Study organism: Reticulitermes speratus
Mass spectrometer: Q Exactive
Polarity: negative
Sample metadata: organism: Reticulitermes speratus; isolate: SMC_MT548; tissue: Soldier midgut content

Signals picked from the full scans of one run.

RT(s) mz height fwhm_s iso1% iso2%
3400 677.697 1.9e4 33 - -
3400 431.995 1.4e4 40 - -
3402 428.914 3.2e4 21 - -
3402 354.857 2.0e4 15 - -
3402 495.790 1.7e4 42 - -
3404 452.788 2.9e4 48 - -
3404 328.956 2.5e4 19 - -
3404 506.075 2.2e4 78 - -
3404 326.829 2.0e4 69 - -
3407 411.916 2.3e4 35 - -
3407 299.865 2.1e4 9 - -
3407 438.928 1.9e4 28 - -
3407 348.895 1.4e4 43 - -
3409 395.926 2.2e4 80 - -
3409 343.009 1.9e4 118 - -
3409 357.977 1.9e4 68 - -
3409 481.836 1.6e4 19 - -
3409 339.858 1.4e4 21 - -
3409 351.867 1.4e4 68 - -
3411 486.786 1.7e4 13 - -
3411 308.857 1.7e4 94 - -
3411 343.053 1.4e4 19 - -
3413 551.746 2.0e4 34 - -
3413 231.917 1.8e4 67 - -
3413 514.835 1.4e4 19 - -
3413 309.941 1.3e4 15 - -
3413 233.946 1.3e4 13 - -
3415 507.796 1.8e4 77 - -
3415 560.947 1.6e4 25 - -
3415 503.781 1.6e4 13 - -
3415 231.123 1.4e4 35 - -
3417 554.742 1.8e4 13 - -
3417 326.846 1.7e4 21 - -
3417 602.994 1.5e4 23 - -
3422 479.740 2.7e4 232 - -
3422 259.926 2.4e4 21 - -
3422 380.957 1.8e4 39 - -
3422 349.902 1.8e4 42 - -
3422 539.785 1.7e4 9 - -
3424 556.839 2.6e4 158 - -
3424 512.791 2.4e4 84 - -
3424 452.041 2.3e4 144 - -
3424 637.702 2.2e4 85 - -
3424 290.853 1.7e4 51 - -
3424 378.980 1.5e4 23 - -
3424 495.050 1.5e4 38 - -
3424 431.995 1.4e4 30 - -
3424 454.788 1.2e4 13 - -
3426 364.869 2.0e4 19 - -
3426 376.963 1.7e4 141 - -
3426 297.869 1.7e4 29 - -
3426 544.782 1.2e4 23 - -
3428 340.854 3.4e4 8 - -
3428 495.790 2.5e4 86 - -
3428 642.282 2.0e4 19 - -
3428 518.128 1.8e4 38 - -
3428 274.858 1.7e4 42 - -
3428 320.863 1.6e4 36 - -
3428 230.985 1.6e4 45 - -
3430 365.884 1.6e4 15 - -
3430 378.777 1.6e4 40 - -
3430 699.640 1.4e4 21 - -
3432 430.894 2.5e4 51 - -
3432 333.939 1.7e4 38 - -
3432 299.865 1.7e4 74 - -
3432 334.955 1.5e4 45 - -
3434 438.928 2.2e4 86 - -
3434 340.859 2.1e4 17 - -
3434 278.987 1.6e4 28 - -
3434 328.983 1.4e4 21 - -
3434 654.720 1.3e4 17 - -
3434 257.051 1.3e4 23 - -
3436 229.920 2.6e4 28 - -
3436 346.863 1.4e4 23 - -
3438 611.715 3.4e4 11 - -
3438 251.982 2.7e4 152 - -
3438 321.907 2.2e4 11 - -
3438 373.978 2.1e4 95 - -
3438 644.713 1.9e4 19 - -
3440 395.907 3.3e4 40 - -
3440 453.999 3.0e4 75 - -
3440 653.314 2.8e4 74 - -
3440 498.177 2.7e4 55 - -
3440 566.769 2.5e4 85 - -
3440 468.014 2.2e4 38 - -
3440 453.003 2.1e4 17 - -
3440 616.712 2.1e4 115 - -
3440 464.027 2.0e4 27 - -
3440 521.216 1.9e4 13 - -
3440 482.789 1.7e4 21 - -
3440 537.747 1.7e4 21 - -
3443 617.710 2.9e4 174 - -
3443 300.004 2.5e4 49 - -
3443 621.729 2.1e4 23 - -
3443 728.695 2.0e4 31 - -
3443 307.005 1.7e4 49 - -
3443 894.562 1.4e4 15 - -
3445 441.785 2.4e4 97 - -
3445 377.843 1.7e4 38 - -
3447 364.909 2.8e4 34 - -
3447 296.881 2.8e4 78 - -
3447 677.698 2.1e4 34 - -
3447 356.829 2.0e4 163 - -
3447 490.285 1.6e4 32 - -
3447 262.858 1.3e4 17 - -
3449 324.964 2.0e4 66 - -
3449 363.875 1.3e4 23 - -
3451 371.900 1.2e4 21 - -
3453 411.916 2.2e4 56 - -
3453 244.985 1.5e4 13 - -
3455 311.851 2.9e4 333 - -
3455 391.817 2.3e4 12 - -
3455 239.128 2.3e4 36 - -
3455 397.908 2.2e4 40 - -
3455 646.713 2.0e4 27 - -
3455 504.778 1.7e4 45 - -
3455 242.936 1.6e4 127 - -
3457 376.022 2.8e4 169 - -
3457 227.893 2.7e4 21 - -
3457 469.925 2.1e4 180 - -
3457 602.994 2.0e4 36 - -
3457 484.788 1.8e4 19 - -
3457 260.916 1.4e4 14 - -
3459 298.939 2.9e4 63 - -
3459 613.715 2.8e4 32 - -
3459 343.044 2.3e4 56 - -
3459 225.959 2.2e4 48 - -
3459 376.963 2.2e4 19 - -
3459 545.991 2.0e4 15 - -
3459 648.711 1.8e4 45 - -
3459 537.747 1.7e4 30 - -
3459 320.863 1.6e4 15 - -
3459 356.059 1.5e4 74 - -
3459 242.887 1.3e4 46 - -
3462 342.824 3.0e4 72 - -
3462 541.784 2.1e4 15 - -
3462 503.780 2.0e4 44 - -
3462 471.835 1.3e4 28 - -
3466 340.858 2.4e4 21 - -
3468 280.982 2.6e4 245 - -
3468 326.846 1.6e4 30 - -
3470 387.874 3.2e4 118 - -
3470 520.775 2.1e4 59 - -
3470 471.782 1.6e4 63 - -
3470 362.971 1.6e4 17 - -
3470 365.883 1.3e4 26 - -
3470 283.946 1.3e4 13 - -
3472 484.833 2.0e4 113 - -
3472 677.697 1.8e4 33 - -
3472 270.962 1.7e4 25 - -
3472 383.894 1.4e4 21 - -
3474 569.889 3.1e4 36 - -
3474 504.801 2.2e4 72 - -
3474 551.745 2.1e4 42 - -
3474 434.891 1.6e4 21 - -
3477 401.043 2.4e4 124 - -
3477 353.879 2.2e4 17 - -
3477 541.784 2.0e4 9 - -
3477 621.729 1.5e4 19 - -
3477 349.902 1.4e4 17 - -
3477 382.000 1.3e4 17 - -
3477 443.933 1.2e4 30 - -
3479 372.007 2.0e4 70 - -
3479 388.875 1.3e4 27 - -
3481 351.867 1.7e4 12 - -
3483 305.936 3.2e4 215 - -
3483 463.766 2.9e4 73 - -
3485 229.936 2.3e4 101 - -
3485 244.985 1.5e4 48 - -
3485 243.159 1.4e4 16 - -
3487 586.739 1.8e4 20 - -
3489 646.713 2.3e4 69 - -
3489 300.004 2.2e4 16 - -
3489 307.005 2.1e4 48 - -
3489 498.179 1.3e4 10 - -
3491 544.805 3.4e4 16 - -
3491 334.863 3.4e4 10 - -
3491 484.788 3.4e4 14 - -
3491 588.853 3.4e4 29 - -
3491 382.882 3.2e4 10 - -
3491 512.792 1.9e4 27 - -
3491 274.858 1.9e4 14 - -
3491 504.778 1.6e4 54 - -
3493 297.826 3.1e4 29 - -
3493 252.996 3.1e4 25 - -
3493 340.854 3.0e4 18 - -
3493 488.754 2.0e4 29 - -
3493 413.790 1.3e4 21 - -
3493 270.962 1.3e4 52 - -
3495 395.779 3.4e4 114 - -
3495 441.929 3.3e4 35 - -
3495 434.892 1.4e4 14 - -
3495 481.836 1.4e4 19 - -
3497 450.866 3.0e4 78 - -
3497 657.715 2.3e4 27 - -
3497 319.887 2.3e4 76 - -
3497 326.846 1.7e4 17 - -
3497 416.025 1.7e4 40 - -
3497 283.946 1.5e4 19 - -
3497 316.894 1.3e4 10 - -
